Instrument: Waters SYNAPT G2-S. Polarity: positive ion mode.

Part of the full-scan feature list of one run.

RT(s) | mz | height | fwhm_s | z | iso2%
104 | 295.129 | 2.6e4 | 4 | - | -
104 | 166.087 | 1.3e4 | 7 | - | -
104 | 154.087 | 1.2e4 | 3 | - | -
104 | 343.148 | 1.0e4 | 3 | - | -
105 | 346.222 | 1.5e4 | 4 | - | -
107 | 147.044 | 3.7e4 | 3 | - | -
107 | 179.071 | 1.1e4 | 3 | - | -
107 | 153.055 | 1.1e4 | 4 | - | -
107 | 241.086 | 1.1e4 | 5 | 1 | -
108 | 239.139 | 6.7e4 | 3 | - | -
108 | 134.097 | 3.6e4 | 3 | - | -
108 | 208.097 | 3.0e4 | 4 | 1 | -
108 | 197.129 | 2.0e4 | 5 | - | -
108 | 236.092 | 1.9e4 | 4 | 1 | -
108 | 254.102 | 1.3e4 | 4 | - | -
109 | 377.146 | 1.9e5 | 4 | - | -
109 | 144.082 | 5.3e4 | 4 | - | -
109 | 168.113 | 3.5e4 | 3 | - | -
109 | 411.162 | 2.7e4 | 4 | 1 | -
109 | 217.097 | 2.1e4 | 4 | 1 | -
109 | 209.117 | 1.7e4 | 6 | 1 | -
109 | 380.134 | 1.7e4 | 6 | - | -
109 | 191.107 | 1.3e4 | 4 | - | -
109 | 251.139 | 1.0e4 | 4 | - | -
110 | 234.149 | 1.1e5 | 3 | - | -
110 | 263.103 | 2.8e4 | 3 | - | -
110 | 157.076 | 2.2e4 | 3 | - | -
110 | 245.092 | 1.7e4 | 4 | - | -
110 | 221.092 | 1.4e4 | 3 | - | -
110 | 130.065 | 1.4e4 | 4 | - | -
110 | 175.087 | 1.4e4 | 3 | - | -
110 | 116.071 | 1.3e4 | 14 | - | -
111 | 263.139 | 3.4e4 | 13 | 1 | -
111 | 227.139 | 1.1e4 | 4 | - | -
111 | 166.123 | 1.0e4 | 4 | - | -
111 | 285.084 | 9.6e3 | 3 | - | -
112 | 164.071 | 3.7e5 | 4 | - | -
112 | 276.126 | 1.1e4 | 5 | - | -
113 | 366.155 | 6.1e5 | 4 | 1 | -
113 | 190.123 | 7.1e4 | 4 | - | -
113 | 118.065 | 5.8e4 | 4 | - | -
113 | 350.123 | 1.9e4 | 4 | - | -
113 | 186.074 | 1.4e4 | 6 | - | -
113 | 166.086 | 9.6e3 | 5 | - | -
115 | 188.074 | 5.9e5 | 4 | - | -
115 | 226.144 | 3.9e4 | 4 | - | -
115 | 177.055 | 1.0e4 | 6 | - | -
116 | 279.134 | 1.5e5 | 3 | - | -
116 | 237.123 | 8.0e4 | 3 | - | -
116 | 319.126 | 7.8e4 | 5 | - | -
116 | 251.139 | 5.4e4 | 5 | 1 | -
116 | 219.113 | 3.4e4 | 6 | - | -
116 | 192.102 | 3.2e4 | 5 | - | -
116 | 134.097 | 2.3e4 | 5 | - | -
116 | 261.124 | 1.5e4 | 5 | 1 | -
116 | 303.152 | 1.1e4 | 3 | - | -
116 | 146.097 | 9.6e3 | 5 | - | -
117 | 285.076 | 1.2e5 | 3 | - | -
117 | 234.149 | 2.8e4 | 3 | - | -
117 | 462.111 | 2.3e4 | 3 | - | -
118 | 350.102 | 5.4e4 | 3 | 1 | -
118 | 497.133 | 3.6e4 | 3 | - | -
118 | 519.115 | 2.5e4 | 3 | - | -
118 | 275.069 | 2.5e4 | 3 | - | -
118 | 189.033 | 1.4e4 | 7 | - | -
119 | 197.117 | 2.1e4 | 4 | - | -
120 | 162.055 | 2.6e4 | 3 | - | -
120 | 285.124 | 1.6e4 | 6 | 1 | -
121 | 226.144 | 8.9e4 | 4 | 1 | -
121 | 428.189 | 6.9e4 | 4 | 1 | -
121 | 234.149 | 3.5e4 | 3 | 1 | -
121 | 444.161 | 1.9e4 | 6 | - | -
121 | 180.139 | 1.5e4 | 6 | - | -
121 | 109.102 | 1.3e4 | 4 | - | -
123 | 172.097 | 4.3e4 | 3 | - | -
123 | 297.144 | 3.0e4 | 4 | 1 | 2
123 | 251.139 | 1.5e4 | 4 | 1 | -
123 | 255.134 | 1.3e4 | 4 | - | -
125 | 257.081 | 1.6e5 | 4 | 1 | -
125 | 433.113 | 7.8e4 | 4 | 1 | -
125 | 146.060 | 5.9e4 | 4 | - | -
126 | 216.063 | 1.0e4 | 3 | - | -
127 | 180.102 | 5.3e4 | 4 | - | -
127 | 301.212 | 5.2e4 | 4 | - | -
127 | 208.097 | 2.3e4 | 4 | - | -
127 | 331.136 | 1.4e4 | 3 | - | -
127 | 225.110 | 1.4e4 | 4 | - | -
129 | 234.149 | 1.3e4 | 5 | - | -
131 | 182.129 | 2.4e4 | 5 | - | -
131 | 202.098 | 9.8e3 | 6 | - | -
132 | 431.097 | 5.6e4 | 5 | - | -
132 | 255.065 | 3.9e4 | 7 | 1 | -
132 | 240.160 | 2.8e4 | 5 | - | -
133 | 297.145 | 3.3e4 | 4 | 1 | -
133 | 319.127 | 3.2e4 | 4 | - | -
133 | 216.123 | 2.2e4 | 4 | 1 | -
133 | 238.105 | 2.1e4 | 4 | 1 | -
134 | 316.211 | 1.2e4 | 3 | - | -
136 | 206.079 | 2.1e4 | 3 | - | -
136 | 109.065 | 1.1e4 | 3 | - | -
137 | 179.082 | 1.8e4 | 3 | - | -
138 | 267.079 | 1.1e4 | 5 | - | -
139 | 130.066 | 2.1e5 | 3 | 1 | -
139 | 233.092 | 4.3e4 | 3 | - | -
139 | 158.060 | 1.1e4 | 3 | - | -
141 | 257.081 | 3.0e5 | 4 | 1 | 2
141 | 182.129 | 1.7e5 | 3 | 1 | -
141 | 270.079 | 6.8e4 | 4 | 1 | -
141 | 190.123 | 4.8e4 | 4 | - | -
141 | 455.094 | 2.8e4 | 4 | - | -
141 | 433.113 | 1.9e4 | 6 | - | -
141 | 163.039 | 1.1e4 | 4 | - | -
141 | 123.044 | 9.6e3 | 4 | - | -
145 | 208.095 | 5.3e4 | 5 | - | -
145 | 226.144 | 3.6e4 | 5 | 1 | -
145 | 248.126 | 2.4e4 | 6 | - | -
145 | 186.113 | 2.0e4 | 6 | - | -
145 | 266.136 | 1.8e4 | 5 | - | -
147 | 447.092 | 2.7e5 | 5 | - | -
147 | 271.060 | 1.9e5 | 5 | 1 | -
148 | 477.102 | 2.6e4 | 4 | - | -
148 | 301.071 | 1.2e4 | 4 | - | -
148 | 264.121 | 9.8e3 | 5 | 1 | -
149 | 503.118 | 3.6e4 | 7 | - | -
149 | 344.207 | 2.4e4 | 3 | 1 | -
149 | 255.065 | 1.4e4 | 4 | 1 | -
150 | 182.129 | 1.1e4 | 4 | - | -
151 | 316.212 | 3.3e4 | 4 | - | -
152 | 252.121 | 4.2e4 | 3 | 1 | -
152 | 234.149 | 1.3e4 | 4 | - | -
153 | 273.076 | 1.0e5 | 4 | 1 | -
153 | 449.108 | 4.8e4 | 4 | 1 | -
153 | 230.139 | 2.9e4 | 3 | 1 | -
153 | 373.147 | 1.2e4 | 4 | 1 | -
157 | 316.212 | 5.3e4 | 4 | 1 | -
161 | 239.139 | 4.1e4 | 5 | 1 | 2
161 | 271.060 | 3.5e4 | 5 | 1 | -
161 | 134.097 | 2.5e4 | 5 | 1 | -
161 | 305.111 | 2.2e4 | 7 | - | -
161 | 197.129 | 1.2e4 | 4 | 1 | -
161 | 266.137 | 9.6e3 | 5 | - | -
163 | 255.065 | 1.0e5 | 8 | 1 | 2
163 | 335.022 | 2.1e4 | 9 | 1 | 7
165 | 289.116 | 2.6e4 | 4 | - | -
165 | 191.118 | 1.8e4 | 4 | 1 | -
166 | 220.064 | 8.2e4 | 4 | 1 | 4
166 | 145.991 | 2.1e4 | 4 | - | -
168 | 230.079 | 2.2e4 | 4 | - | -
168 | 252.160 | 1.3e4 | 4 | 1 | -
168 | 105.070 | 1.3e4 | 4 | - | -
168 | 133.065 | 1.1e4 | 4 | - | -
168 | 208.097 | 1.0e4 | 4 | - | -
169 | 267.137 | 1.7e4 | 6 | 1 | -
170 | 175.148 | 6.1e4 | 4 | 1 | -
173 | 411.198 | 1.8e4 | 6 | - | -
173 | 177.164 | 1.6e4 | 6 | 1 | -
174 | 309.144 | 3.3e4 | 4 | 1 | 4
175 | 271.060 | 1.2e4 | 4 | 1 | -
177 | 273.076 | 2.5e4 | 5 | 1 | -
178 | 146.060 | 1.7e4 | 5 | - | -
178 | 118.065 | 1.6e4 | 5 | - | -
181 | 186.113 | 1.1e4 | 5 | 1 | -
185 | 436.160 | 5.9e4 | 4 | 1 | -
185 | 243.102 | 4.7e4 | 4 | 1 | -
185 | 441.116 | 3.4e4 | 4 | 1 | 5
185 | 383.112 | 1.3e4 | 4 | 1 | 4
186 | 131.050 | 2.2e5 | 4 | 1 | -
186 | 435.113 | 1.3e5 | 4 | 1 | 3
186 | 103.055 | 1.0e5 | 4 | 1 | -
186 | 228.063 | 4.4e4 | 4 | 1 | -
186 | 449.102 | 1.9e4 | 5 | 1 | -
186 | 212.090 | 1.3e4 | 4 | 1 | -
186 | 118.065 | 1.2e4 | 4 | - | -
186 | 206.081 | 1.0e4 | 4 | - | -
187 | 416.264 | 1.2e4 | 4 | 1 | -
189 | 319.126 | 2.5e4 | 4 | 1 | -
190 | 297.144 | 6.0e4 | 4 | 1 | -
192 | 243.102 | 1.1e5 | 4 | 1 | 2
192 | 383.112 | 8.1e4 | 4 | 1 | 3
192 | 436.160 | 7.1e4 | 4 | 1 | 4
192 | 441.115 | 4.7e4 | 4 | 1 | 4
192 | 308.104 | 3.1e4 | 4 | - | -
192 | 419.133 | 2.2e4 | 4 | 1 | 3
192 | 123.044 | 2.2e4 | 4 | - | -
192 | 309.110 | 1.4e4 | 4 | 1 | 3
192 | 457.086 | 1.4e4 | 6 | - | -
192 | 107.049 | 1.2e4 | 4 | - | -
192 | 267.102 | 1.1e4 | 4 | 1 | -
196 | 372.238 | 2.0e4 | 4 | 1 | -
196 | 278.136 | 1.5e4 | 4 | 1 | -
202 | 239.139 | 2.3e4 | 5 | - | -
202 | 134.097 | 1.3e4 | 3 | - | -
212 | 216.139 | 7.2e4 | 5 | 1 | -
212 | 150.092 | 2.7e4 | 5 | 1 | -
212 | 201.115 | 1.7e4 | 5 | - | -
213 | 245.096 | 4.7e4 | 5 | - | -
216 | 175.148 | 2.6e4 | 5 | 1 | -
216 | 519.113 | 2.6e4 | 4 | 1 | 6
216 | 409.183 | 2.4e4 | 4 | 1 | -
225 | 303.132 | 2.2e4 | 5 | - | -
226 | 270.170 | 1.2e5 | 5 | 1 | 1
226 | 252.160 | 8.4e4 | 5 | - | -
226 | 292.152 | 5.5e4 | 5 | 1 | -
226 | 177.128 | 2.2e4 | 5 | 1 | -
226 | 299.055 | 9.9e3 | 5 | 1 | -
230 | 234.149 | 1.9e4 | 4 | 1 | -
245 | 397.183 | 2.8e4 | 5 | 1 | -
245 | 195.138 | 1.6e4 | 5 | 1 | -
266 | 275.092 | 1.4e4 | 4 | 1 | -
267 | 299.055 | 9.8e3 | 5 | 1 | -
271 | 255.065 | 1.1e5 | 5 | 1 | -
273 | 257.081 | 1.6e4 | 6 | 1 | -
283 | 445.113 | 2.1e4 | 4 | 1 | 4
283 | 269.081 | 1.1e4 | 4 | 1 | 3
299 | 374.254 | 1.0e4 | 5 | 1 | -
317 | 285.076 | 1.5e4 | 4 | - | -
322 | 251.162 | 6.6e4 | 5 | - | -
327 | 259.097 | 9.3e4 | 3 | - | -
327 | 149.060 | 1.9e4 | 3 | - | -
328 | 489.103 | 4.8e4 | 4 | - | -
328 | 313.071 | 2.8e4 | 4 | - | -
332 | 705.381 | 6.3e4 | 5 | 1 | 7
334 | 374.254 | 3.0e4 | 5 | - | -
337 | 344.153 | 1.1e4 | 6 | - | -
344 | 244.154 | 1.0e4 | 3 | - | -
348 | 398.253 | 1.7e4 | 3 | - | -
351 | 1097.723 | 1.6e5 | 5 | 1 | 8
351 | 1097.782 | 1.6e5 | 4 | - | -
351 | 1097.664 | 1.6e5 | 4 | - | -
351 | 1166.206 | 1.5e5 | 4 | - | -
351 | 1166.268 | 1.5e5 | 4 | - | -
351 | 1097.606 | 1.4e5 | 5 | - | -
351 | 1097.841 | 1.4e5 | 5 | - | -
351 | 1166.393 | 1.3e5 | 4 | - | -
351 | 1166.330 | 1.3e5 | 4 | - | -
351 | 1166.143 | 1.3e5 | 4 | - | -
351 | 1097.901 | 1.1e5 | 5 | 1 | 10
351 | 1036.962 | 1.1e5 | 5 | 1 | 17
351 | 1166.080 | 1.1e5 | 4 | - | -
351 | 982.279 | 1.0e5 | 5 | - | -
351 | 982.227 | 1.0e5 | 4 | - | -
351 | 1097.959 | 9.2e4 | 5 | - | -
351 | 1097.488 | 9.1e4 | 5 | - | -
351 | 982.174 | 9.0e4 | 5 | - | -
351 | 982.385 | 8.5e4 | 6 | - | -
351 | 1166.018 | 8.3e4 | 4 | - | -
351 | 982.437 | 7.1e4 | 5 | - | -
351 | 1166.581 | 6.7e4 | 4 | - | -
351 | 1165.955 | 6.0e4 | 4 | 2 | -
351 | 982.491 | 5.9e4 | 5 | - | -
351 | 1097.429 | 5.8e4 | 5 | - | -
351 | 982.069 | 5.5e4 | 5 | - | -
351 | 1037.129 | 5.3e4 | 4 | - | -
351 | 933.165 | 5.3e4 | 4 | - | -
351 | 982.544 | 5.2e4 | 4 | - | -
351 | 933.266 | 4.9e4 | 5 | - | -
351 | 982.016 | 4.0e4 | 4 | - | -
351 | 1037.185 | 3.3e4 | 4 | 1 | -
351 | 982.596 | 3.3e4 | 5 | - | -
351 | 1165.892 | 3.2e4 | 5 | - | -
351 | 1036.461 | 3.0e4 | 6 | - | -
351 | 933.415 | 2.8e4 | 7 | - | -
351 | 1100.016 | 2.2e4 | 5 | - | -
351 | 1036.405 | 2.1e4 | 4 | - | -
351 | 1168.767 | 2.1e4 | 8 | - | -
351 | 888.825 | 2.0e4 | 5 | - | -
351 | 932.966 | 1.9e4 | 4 | - | -
351 | 888.920 | 1.6e4 | 5 | - | -
351 | 1099.781 | 1.6e4 | 10 | - | -
351 | 1038.792 | 1.6e4 | 8 | - | -
351 | 888.872 | 1.6e4 | 4 | - | -
351 | 1168.703 | 1.5e4 | 5 | - | -
351 | 1099.961 | 1.5e4 | 5 | - | -
351 | 1168.643 | 1.4e4 | 8 | - | -
351 | 888.682 | 1.4e4 | 7 | - | -
351 | 888.635 | 1.3e4 | 3 | 3 | -
351 | 982.756 | 1.2e4 | 5 | 1 | -
351 | 1035.573 | 1.2e4 | 7 | 2 | -
351 | 932.915 | 1.1e4 | 7 | - | -
352 | 1097.309 | 2.2e4 | 5 | - | -
352 | 1039.014 | 1.6e4 | 5 | - | -
352 | 984.438 | 1.4e4 | 10 | - | -
352 | 984.279 | 1.2e4 | 5 | - | -
352 | 1035.741 | 1.1e4 | 8 | - | -
352 | 981.861 | 1.1e4 | 4 | - | -
352 | 935.264 | 9.6e3 | 7 | - | -
353 | 1101.430 | 1.6e5 | 12 | - | -
353 | 1101.546 | 1.5e5 | 12 | - | -
353 | 985.541 | 1.4e5 | 10 | - | -
353 | 1040.293 | 1.3e5 | 10 | - | -
353 | 1040.237 | 1.3e5 | 12 | - | -
353 | 1101.370 | 1.3e5 | 9 | - | -
353 | 985.648 | 1.3e5 | 12 | - | -
353 | 1101.250 | 1.1e5 | 11 | - | -
353 | 1101.311 | 1.1e5 | 9 | - | -
353 | 1170.142 | 1.1e5 | 12 | 1 | -
353 | 1170.081 | 9.8e4 | 7 | - | -
353 | 985.595 | 9.8e4 | 9 | - | -
353 | 985.489 | 9.0e4 | 10 | - | -
353 | 985.700 | 8.7e4 | 9 | - | -
353 | 1101.194 | 7.5e4 | 7 | 1 | -
353 | 1040.072 | 6.5e4 | 7 | 3 | -
353 | 985.437 | 6.4e4 | 9 | - | -
353 | 1039.237 | 5.9e4 | 13 | - | -
353 | 1101.132 | 5.9e4 | 12 | 1 | -
353 | 985.384 | 5.8e4 | 7 | - | -
353 | 936.366 | 5.8e4 | 7 | - | -
353 | 936.415 | 5.4e4 | 7 | - | -
353 | 936.315 | 5.2e4 | 7 | - | -
353 | 1040.016 | 5.0e4 | 7 | - | -
353 | 985.331 | 3.9e4 | 7 | - | -
353 | 1168.953 | 2.9e4 | 10 | - | -
353 | 891.872 | 2.3e4 | 7 | - | -
353 | 891.968 | 2.3e4 | 9 | - | -
353 | 891.729 | 2.2e4 | 7 | - | -
353 | 891.823 | 2.1e4 | 7 | - | -
353 | 984.489 | 2.1e4 | 10 | - | -
353 | 891.681 | 1.7e4 | 13 | 3 | -
353 | 891.776 | 1.7e4 | 9 | - | -
353 | 935.365 | 1.6e4 | 7 | 2 | -
353 | 936.064 | 1.6e4 | 7 | - | -
353 | 1099.488 | 1.2e4 | 7 | - | -
353 | 984.228 | 1.1e4 | 5 | - | -
353 | 891.014 | 1.0e4 | 9 | - | -
354 | 1170.328 | 1.1e5 | 12 | - | -
354 | 1039.404 | 8.3e4 | 10 | - | -
354 | 985.752 | 7.5e4 | 12 | - | -
354 | 1100.839 | 5.7e4 | 12 | - | -
354 | 936.465 | 5.2e4 | 9 | - | -
354 | 984.699 | 5.0e4 | 9 | - | -
354 | 1100.310 | 4.7e4 | 10 | - | -
354 | 936.515 | 4.5e4 | 8 | - | -
354 | 984.646 | 4.4e4 | 9 | - | -
354 | 1039.960 | 3.7e4 | 9 | - | -
354 | 1101.016 | 3.6e4 | 12 | - | -
354 | 984.593 | 3.4e4 | 10 | - | -
354 | 935.664 | 3.3e4 | 9 | 2 | -
354 | 935.714 | 3.1e4 | 9 | 2 | -
354 | 935.514 | 3.0e4 | 7 | - | -
354 | 1169.766 | 2.9e4 | 9 | - | -
354 | 1169.703 | 2.7e4 | 12 | - | -
354 | 985.280 | 2.7e4 | 9 | 1 | -
354 | 1039.126 | 2.3e4 | 10 | - | -
354 | 891.156 | 1.4e4 | 7 | 1 | -
354 | 891.205 | 1.4e4 | 8 | 1 | -
354 | 891.061 | 1.4e4 | 9 | 1 | -
354 | 1038.238 | 1.2e4 | 6 | - | -
354 | 1038.462 | 1.1e4 | 10 | 2 | -
354 | 984.064 | 9.9e3 | 5 | - | -
355 | 1100.603 | 1.4e5 | 12 | - | -
355 | 1100.544 | 1.2e5 | 11 | - | -
355 | 1169.205 | 1.1e5 | 16 | - | -
355 | 1039.625 | 9.3e4 | 11 | 2 | -
355 | 1039.515 | 9.1e4 | 9 | - | -
355 | 1170.516 | 8.9e4 | 16 | - | -
355 | 1039.459 | 8.7e4 | 9 | - | -
355 | 1040.626 | 8.7e4 | 13 | - | -
355 | 984.908 | 7.6e4 | 10 | 1 | -
355 | 1169.452 | 7.5e4 | 11 | 2 | -
355 | 1039.679 | 7.2e4 | 11 | 2 | -
355 | 984.751 | 7.1e4 | 15 | - | -
355 | 985.806 | 6.6e4 | 9 | - | -
355 | 1169.141 | 6.5e4 | 9 | - | -
355 | 1100.369 | 6.5e4 | 10 | - | -
355 | 1169.516 | 6.4e4 | 11 | - | -
355 | 984.803 | 6.4e4 | 8 | - | -
355 | 985.858 | 5.5e4 | 12 | - | -
355 | 1100.957 | 5.2e4 | 11 | - | -
355 | 1169.078 | 5.2e4 | 10 | - | -
355 | 985.015 | 4.7e4 | 8 | 1 | -
355 | 1039.793 | 4.2e4 | 9 | 3 | -
355 | 1100.251 | 3.8e4 | 10 | - | -
355 | 985.067 | 3.6e4 | 8 | - | -
355 | 935.563 | 3.3e4 | 9 | - | -
355 | 935.613 | 3.1e4 | 9 | 2 | -
355 | 935.763 | 2.9e4 | 8 | 2 | -
355 | 935.463 | 2.4e4 | 9 | - | -
355 | 935.915 | 1.6e4 | 9 | - | -
355 | 936.816 | 1.6e4 | 8 | - | -
355 | 891.108 | 1.4e4 | 8 | 1 | -
355 | 984.383 | 1.3e4 | 8 | - | -
355 | 936.014 | 1.3e4 | 9 | - | -
355 | 1038.354 | 1.0e4 | 5 | 2 | -
355 | 986.226 | 9.9e3 | 6 | - | -
355 | 983.694 | 9.9e3 | 7 | - | -
355 | 935.213 | 9.8e3 | 8 | - | -
357 | 1101.841 | 6.7e4 | 11 | - | -
357 | 1040.847 | 3.4e4 | 10 | - | -
357 | 936.716 | 2.3e4 | 8 | - | -
357 | 1102.076 | 2.3e4 | 11 | - | -
357 | 936.764 | 2.0e4 | 8 | - | -
357 | 1041.016 | 1.4e4 | 8 | - | -
357 | 936.866 | 1.2e4 | 6 | - | -
357 | 1037.685 | 9.9e3 | 10 | - | -
359 | 1101.725 | 2.5e5 | 7 | - | -
359 | 1170.265 | 2.5e5 | 11 | 2 | -
359 | 1040.351 | 2.4e5 | 11 | - | -
359 | 1101.487 | 2.3e5 | 12 | - | -
359 | 1170.203 | 1.9e5 | 12 | - | -
359 | 1169.264 | 1.8e5 | 9 | - | -
